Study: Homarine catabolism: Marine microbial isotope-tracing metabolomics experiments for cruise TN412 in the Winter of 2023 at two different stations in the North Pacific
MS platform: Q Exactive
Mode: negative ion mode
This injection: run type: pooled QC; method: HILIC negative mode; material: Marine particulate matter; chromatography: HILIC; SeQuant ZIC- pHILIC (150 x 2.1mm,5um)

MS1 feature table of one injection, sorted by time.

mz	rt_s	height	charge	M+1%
210.059	1307	1.3e5	-	-
141.001	1307	1.1e5	-	-
61.036	1308	9.7e4	-	-
93.018	1308	3.3e4	-	-
237.124	1309	4.4e4	-	-
101.060	1311	1.6e5	-	-
199.170	1311	4.6e4	-	-
228.940	1311	3.8e4	-	-
212.877	1312	5.5e4	-	-
211.277	1312	4.2e4	-	-
76.981	1312	4.0e4	-	-
72.008	1312	3.8e4	-	-
130.040	1313	6.2e4	-	-
131.035	1313	5.6e4	-	-
136.948	1313	3.7e4	-	-
92.049	1314	1.4e5	-	-
180.958	1314	5.6e4	-	-
212.018	1314	4.9e4	-	-
117.928	1314	4.7e4	-	-
212.975	1314	4.1e4	-	-
328.925	1314	3.1e4	-	-
238.891	1314	2.7e4	-	-
87.044	1315	1.8e5	-	-
214.080	1315	1.7e5	-	-
111.019	1315	5.8e4	-	-
171.067	1315	5.2e4	-	-
138.066	1315	3.7e4	-	-
147.067	1315	3.7e4	-	-
151.039	1315	2.7e4	-	-
186.933	1316	8.6e4	-	-
112.998	1316	4.2e4	-	-
121.028	1317	1.6e5	-	-
132.056	1317	1.5e5	-	-
145.051	1317	1.1e5	-	-
150.066	1317	6.0e4	-	-
114.019	1317	4.5e4	-	-
90.009	1317	4.4e4	-	-
97.040	1317	4.3e4	-	-
100.039	1317	3.0e4	-	-
144.975	1317	2.8e4	-	-
294.924	1317	2.6e4	-	-
92.024	1317	1.3e5	-	-
95.024	1317	9.3e4	-	-
122.035	1317	8.3e4	-	-
61.027	1317	8.0e4	-	-
65.997	1317	7.0e4	-	-
124.051	1317	6.9e4	-	-
95.979	1317	3.9e4	-	-
87.019	1319	4.2e4	-	-
175.062	1319	4.2e4	-	-
284.268	1319	3.1e4	-	-
102.055	1320	4.9e4	-	-
140.965	1320	4.0e4	-	-
118.941	1321	5.0e4	-	-
61.009	1322	3.9e4	-	-
228.940	1322	3.9e4	-	-
133.032	1322	3.0e4	-	-
276.901	1323	3.3e4	-	-
61.017	1325	9.8e4	-	-
249.970	1325	4.0e4	-	-
208.953	1325	3.4e4	-	-
132.056	1326	1.7e5	-	-
145.051	1326	9.7e4	-	-
159.067	1326	6.3e4	-	-
157.051	1326	6.1e4	-	-
121.040	1326	6.0e4	-	-
175.062	1326	5.9e4	-	-
149.046	1326	5.8e4	-	-
162.067	1326	3.5e4	-	-
256.236	1327	4.6e4	-	-
143.071	1327	3.5e4	-	-
226.904	1327	3.3e4	-	-
198.078	1327	2.4e4	-	-
260.937	1328	4.6e4	-	-
72.008	1328	3.7e4	-	-
144.975	1328	3.2e4	-	-
178.975	1328	3.2e4	-	-
133.051	1329	5.6e4	-	-
171.067	1329	4.5e4	-	-
94.029	1329	3.3e4	-	-
238.891	1329	3.0e4	-	-
65.997	1330	8.0e4	-	-
124.051	1330	5.9e4	-	-
138.066	1330	5.7e4	-	-
111.019	1330	4.4e4	-	-
138.941	1330	2.6e4	-	-
113.035	1331	3.3e4	-	-
141.001	1334	9.9e4	-	-
99.044	1334	2.2e4	-	-
151.039	1336	3.2e4	-	-
224.930	1336	3.0e4	-	-
121.040	1337	5.2e4	-	-
96.008	1337	4.3e4	-	-
61.115	1338	2.0e5	-	-
122.035	1338	1.5e5	-	-
66.009	1338	6.8e4	-	-
108.019	1338	6.7e4	-	-
162.066	1338	4.9e4	-	-
94.029	1338	3.6e4	-	-
149.046	1338	3.1e4	-	-
139.937	1339	5.2e4	-	-
237.124	1340	4.6e4	-	-
283.629	1340	4.3e4	-	-
80.011	1340	3.7e4	-	-
87.019	1340	2.9e4	-	-
232.962	1341	3.3e4	-	-
198.966	1342	3.7e4	-	-
226.903	1342	3.7e4	-	-
268.933	1342	2.2e4	-	-
172.970	1345	2.1e5	-	-
141.000	1346	9.6e4	-	-
122.035	1349	8.4e4	-	-
61.004	1349	6.2e4	-	-
283.629	1349	4.5e4	-	-
71.013	1349	3.5e4	-	-
120.988	1349	2.7e4	-	-
268.934	1350	3.9e4	-	-
99.044	1350	2.5e4	-	-
61.027	1352	9.9e4	-	-
151.039	1352	4.8e4	-	-
294.912	1352	2.3e4	-	-
102.055	1352	2.8e4	-	-
61.006	1354	6.2e4	-	-
276.901	1354	3.7e4	-	-
61.017	1355	9.6e4	-	-
76.981	1355	3.3e4	-	-
80.011	1355	3.2e4	-	-
91.039	1355	2.8e4	-	-
138.066	1356	5.9e4	-	-
99.019	1356	4.3e4	-	-
113.035	1356	3.4e4	-	-
94.029	1356	3.0e4	-	-
132.056	1357	1.8e5	-	-
165.040	1357	3.3e4	-	-
189.078	1358	3.6e4	-	-
61.027	1359	7.2e4	-	-
169.098	1361	4.8e4	-	-
80.916	1362	2.9e4	-	-
139.937	1365	3.8e4	-	-
260.937	1366	5.2e4	-	-
237.124	1367	3.5e4	-	-
95.979	1367	3.1e4	-	-
294.937	1368	2.4e4	-	-
110.043	1368	2.9e4	-	-
144.975	1368	2.2e4	-	-
292.917	1369	3.8e4	-	-
226.903	1369	3.4e4	-	-
234.932	1369	3.2e4	-	-
179.057	1369	3.1e4	-	-
180.958	1370	4.1e4	-	-
93.017	1370	3.0e4	-	-
135.055	1371	4.0e4	-	-
118.941	1371	3.7e4	-	-
124.063	1371	2.4e4	-	-
99.044	1372	2.5e4	-	-
76.981	1373	4.1e4	-	-
186.078	1374	5.7e4	-	-
158.908	1374	4.7e4	-	-
111.936	1375	4.6e4	-	-
117.928	1376	3.9e4	-	-
254.932	1377	8.1e4	-	-
133.051	1378	1.0e5	-	-
212.017	1378	5.7e4	-	-
274.919	1378	3.4e4	-	-
160.909	1378	3.3e4	-	-
121.051	1379	2.0e5	-	-
194.964	1379	1.7e5	-	-
66.009	1379	1.6e5	-	-
82.040	1379	1.4e5	-	-
104.024	1379	6.6e4	-	-
172.062	1379	5.6e4	-	-
112.039	1379	4.2e4	-	-
165.077	1379	4.0e4	-	-
154.061	1379	3.7e4	-	-
129.030	1379	3.2e4	-	-
131.035	1380	1.8e5	-	-
130.040	1380	1.6e5	-	-
159.067	1380	1.4e5	-	-
157.051	1380	1.4e5	-	-
175.062	1380	1.4e5	-	-
93.008	1380	1.3e5	-	-
189.078	1380	1.1e5	-	-
119.024	1380	1.1e5	-	-
90.009	1380	9.3e4	-	-
232.950	1380	7.6e4	-	-
96.056	1380	6.4e4	-	-
202.073	1380	6.1e4	-	-
141.030	1380	5.6e4	-	-
211.277	1380	5.4e4	-	-
173.083	1380	5.3e4	-	-
212.877	1380	5.2e4	-	-
165.041	1380	5.2e4	-	-
216.089	1380	4.9e4	-	-
149.035	1380	4.2e4	-	-
156.948	1380	4.1e4	-	-
190.918	1380	4.0e4	-	-
174.067	1380	3.9e4	-	-
115.003	1380	3.9e4	-	-
133.059	1380	3.9e4	-	-
201.078	1380	3.8e4	-	-
84.027	1380	3.5e4	-	-
154.959	1381	1.8e5	-	-
156.908	1381	1.2e5	-	-
149.046	1381	1.1e5	-	-
178.975	1381	4.9e4	-	-
135.030	1381	4.2e4	-	-
92.032	1381	3.9e4	-	-
100.003	1382	4.4e4	-	-
155.045	1382	2.5e4	-	-
150.066	1383	1.9e5	-	-
109.941	1383	9.3e4	-	-
232.962	1383	6.4e4	-	-
78.918	1383	5.9e4	-	-
178.062	1383	5.5e4	-	-
151.062	1383	4.6e4	-	-
107.037	1383	4.2e4	-	-
71.013	1383	4.1e4	-	-
188.057	1383	3.4e4	-	-
128.034	1383	3.1e4	-	-
146.024	1383	5.0e4	-	-
140.965	1385	4.1e4	-	-
157.086	1385	2.9e4	-	-
192.976	1386	3.2e4	-	-
314.911	1388	4.0e4	-	-
143.071	1390	3.7e4	-	-
220.944	1390	2.5e4	-	-
156.942	1391	2.0e5	-	-
234.957	1391	7.4e4	-	-
61.027	1391	7.0e4	-	-
166.957	1392	5.7e4	-	-
85.040	1392	4.2e4	-	-
142.040	1392	3.1e4	-	-
194.952	1393	1.6e5	-	-
115.039	1393	9.9e4	-	-
152.983	1393	6.9e4	-	-
216.089	1393	5.9e4	-	-
102.019	1393	5.5e4	-	-
228.089	1393	5.4e4	-	-
294.937	1393	3.3e4	-	-
268.933	1394	6.7e4	-	-
199.170	1394	4.4e4	-	-
61.036	1395	9.8e4	-	-
127.014	1395	3.0e4	-	-
283.630	1396	4.2e4	-	-
234.933	1396	4.0e4	-	-
256.891	1396	3.7e4	-	-
268.921	1396	3.7e4	-	-
74.993	1397	1.2e5	-	-
61.004	1397	5.8e4	-	-
177.041	1397	3.9e4	-	-
176.082	1397	3.7e4	-	-
134.985	1398	1.4e5	-	-
190.943	1398	9.4e4	-	-
171.138	1398	6.2e4	-	-
212.132	1398	5.3e4	-	-
148.961	1398	4.3e4	-	-
160.062	1398	4.0e4	-	-
228.940	1398	8.8e4	-	-
254.944	1399	8.6e4	-	-
96.996	1399	6.3e4	-	-
73.016	1399	6.2e4	-	-
129.091	1400	1.2e5	-	-
157.086	1400	3.8e4	-	-
208.953	1401	6.8e4	-	-
212.975	1401	4.7e4	-	-
151.039	1401	4.3e4	-	-
169.098	1403	4.2e4	-	-
160.964	1404	6.4e4	-	-
96.044	1404	4.9e4	-	-
164.065	1404	4.0e4	-	-
116.024	1405	2.1e5	-	-
178.062	1405	2.0e5	-	-
171.067	1405	2.0e5	-	-
202.073	1405	1.9e5	-	-
147.067	1405	1.9e5	-	-
85.003	1405	1.9e5	-	-
76.987	1405	1.9e5	-	-
191.057	1405	1.8e5	-	-
135.055	1405	1.8e5	-	-
177.078	1405	1.7e5	-	-
104.024	1405	1.6e5	-	-
120.019	1405	1.6e5	-	-
126.030	1405	1.5e5	-	-
89.013	1405	1.5e5	-	-
151.050	1405	1.5e5	-	-
100.003	1405	1.4e5	-	-
96.056	1405	1.3e5	-	-
144.056	1405	1.2e5	-	-
283.264	1405	1.1e5	-	-
84.027	1405	1.1e5	-	-
174.067	1405	1.1e5	-	-
188.057	1405	1.1e5	-	-
216.089	1405	9.6e4	-	-
203.057	1405	9.2e4	-	-
186.078	1405	9.1e4	-	-
165.077	1405	8.0e4	-	-
172.051	1405	7.9e4	-	-
112.051	1405	7.7e4	-	-
115.029	1405	7.0e4	-	-
220.084	1405	7.0e4	-	-
199.062	1405	6.6e4	-	-
221.068	1405	6.5e4	-	-
184.062	1405	6.4e4	-	-
300.905	1405	6.2e4	-	-
203.093	1405	6.1e4	-	-
147.056	1405	5.7e4	-	-
139.014	1405	5.7e4	-	-
162.078	1405	5.2e4	-	-
174.078	1405	4.7e4	-	-
169.051	1405	4.5e4	-	-
103.039	1405	4.4e4	-	-
83.032	1405	4.3e4	-	-
178.975	1405	3.9e4	-	-
94.004	1406	1.9e5	-	-
193.073	1406	1.7e5	-	-
146.072	1406	1.4e5	-	-
115.014	1406	1.3e5	-	-
153.030	1406	1.3e5	-	-
108.056	1406	1.2e5	-	-
141.001	1406	1.2e5	-	-
147.030	1406	1.2e5	-	-
172.062	1406	1.0e5	-	-
117.020	1406	8.7e4	-	-
198.078	1406	8.0e4	-	-
94.039	1406	7.9e4	-	-
119.060	1406	7.6e4	-	-
158.046	1406	7.2e4	-	-
191.093	1406	6.7e4	-	-
78.958	1406	6.2e4	-	-
117.045	1406	5.9e4	-	-
206.068	1406	5.3e4	-	-
154.025	1406	4.6e4	-	-
207.052	1406	4.5e4	-	-
185.083	1406	4.4e4	-	-
238.892	1406	3.4e4	-	-
234.933	1407	4.7e4	-	-
61.004	1407	4.7e4	-	-
61.017	1408	9.5e4	-	-
183.067	1409	4.6e4	-	-
166.025	1409	3.2e4	-	-
120.019	1410	2.0e5	-	-
160.062	1410	7.5e4	-	-
228.089	1410	6.3e4	-	-
113.023	1410	4.5e4	-	-
78.918	1412	4.7e4	-	-
111.044	1412	3.3e4	-	-
94.004	1414	1.5e5	-	-
163.051	1414	5.9e4	-	-
143.070	1414	4.6e4	-	-
61.115	1415	1.8e5	-	-
87.019	1415	9.6e4	-	-
61.027	1415	9.3e4	-	-
143.036	1415	5.1e4	-	-
93.045	1415	4.8e4	-	-
117.928	1415	4.8e4	-	-
93.028	1415	4.2e4	-	-
212.877	1415	4.1e4	-	-
171.040	1415	3.8e4	-	-
156.948	1415	3.8e4	-	-
199.170	1415	3.7e4	-	-
90.019	1415	2.6e4	-	-
122.071	1417	2.9e4	-	-
260.937	1418	4.6e4	-	-
88.039	1418	3.0e4	-	-
211.278	1420	3.7e4	-	-
198.078	1422	4.2e4	-	-
61.115	1424	1.7e5	-	-
99.027	1424	5.6e4	-	-
161.082	1424	3.7e4	-	-
165.030	1424	3.5e4	-	-
208.953	1424	2.8e4	-	-
191.093	1424	2.8e4	-	-
113.023	1425	3.6e4	-	-
108.027	1426	5.1e4	-	-
200.057	1428	5.4e4	-	-
366.877	1428	5.1e4	-	-
115.003	1428	3.9e4	-	-
226.905	1428	3.7e4	-	-
228.089	1429	5.4e4	-	-
219.088	1429	4.0e4	-	-
147.056	1429	3.4e4	-	-
143.035	1429	3.3e4	-	-
344.919	1429	2.8e4	-	-
96.027	1429	2.8e4	-	-
192.041	1430	4.5e4	-	-
119.060	1430	3.5e4	-	-
171.041	1430	3.0e4	-	-
93.045	1431	4.3e4	-	-
195.052	1432	6.3e4	-	-
96.044	1432	4.1e4	-	-
93.019	1432	3.9e4	-	-
125.071	1432	3.6e4	-	-
126.038	1432	3.2e4	-	-
207.052	1432	3.1e4	-	-
169.098	1433	4.8e4	-	-
95.979	1433	3.8e4	-	-
93.028	1433	3.3e4	-	-
328.880	1433	8.6e4	-	-
154.025	1435	4.4e4	-	-
140.965	1436	3.5e4	-	-
